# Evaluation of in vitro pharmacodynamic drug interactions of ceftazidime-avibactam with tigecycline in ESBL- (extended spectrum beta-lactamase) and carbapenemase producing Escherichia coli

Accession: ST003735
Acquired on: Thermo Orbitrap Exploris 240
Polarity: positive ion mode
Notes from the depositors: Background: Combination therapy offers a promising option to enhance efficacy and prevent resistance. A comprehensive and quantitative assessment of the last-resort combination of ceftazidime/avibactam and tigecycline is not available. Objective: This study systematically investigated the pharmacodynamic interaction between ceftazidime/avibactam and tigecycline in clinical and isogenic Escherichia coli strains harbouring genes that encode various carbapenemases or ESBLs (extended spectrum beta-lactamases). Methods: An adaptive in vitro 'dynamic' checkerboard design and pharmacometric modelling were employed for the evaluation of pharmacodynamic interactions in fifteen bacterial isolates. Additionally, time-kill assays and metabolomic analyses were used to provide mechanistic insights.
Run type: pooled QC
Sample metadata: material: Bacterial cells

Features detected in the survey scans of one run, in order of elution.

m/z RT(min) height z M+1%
264.136 4.80 6.0e6 - -
301.095 4.80 4.6e6 1 12
537.255 4.80 3.0e6 - -
166.056 4.80 1.8e6 - -
178.086 4.80 1.2e6 - -
245.128 4.80 1.1e6 - -
65.785 4.80 8.9e5 - -
152.056 4.80 7.8e5 - -
166.090 4.81 5.3e6 - -
268.133 4.81 2.7e6 - -
166.093 4.81 1.6e6 - -
263.121 4.81 1.4e6 - -
120.078 4.81 1.2e6 - -
248.111 4.81 9.9e5 - -
166.078 4.81 8.8e5 - -
547.252 4.81 6.3e5 - -
305.174 4.83 3.6e6 - -
576.338 4.83 2.1e6 - -
509.239 4.83 1.9e6 1 28
228.419 4.83 1.3e6 - -
634.307 4.83 1.2e6 - -
86.094 4.83 1.1e6 - -
263.253 4.83 8.8e5 - -
267.110 4.83 8.1e5 - -
263.102 4.83 7.1e5 - -
471.292 4.85 9.3e5 - -
269.089 4.85 7.5e5 - -
166.082 4.86 2.7e6 - -
516.339 4.86 2.2e6 1 38
214.086 4.86 1.5e6 - -
72.081 4.86 1.5e6 - -
304.167 4.86 1.0e6 - -
409.216 4.86 8.5e5 - -
550.323 4.88 6.7e6 1 33
247.108 4.88 6.2e6 - -
132.098 4.88 4.1e6 - -
610.355 4.88 3.0e6 1 30
132.065 4.88 1.8e6 - -
86.094 4.88 1.5e6 - -
158.096 4.88 1.4e6 - -
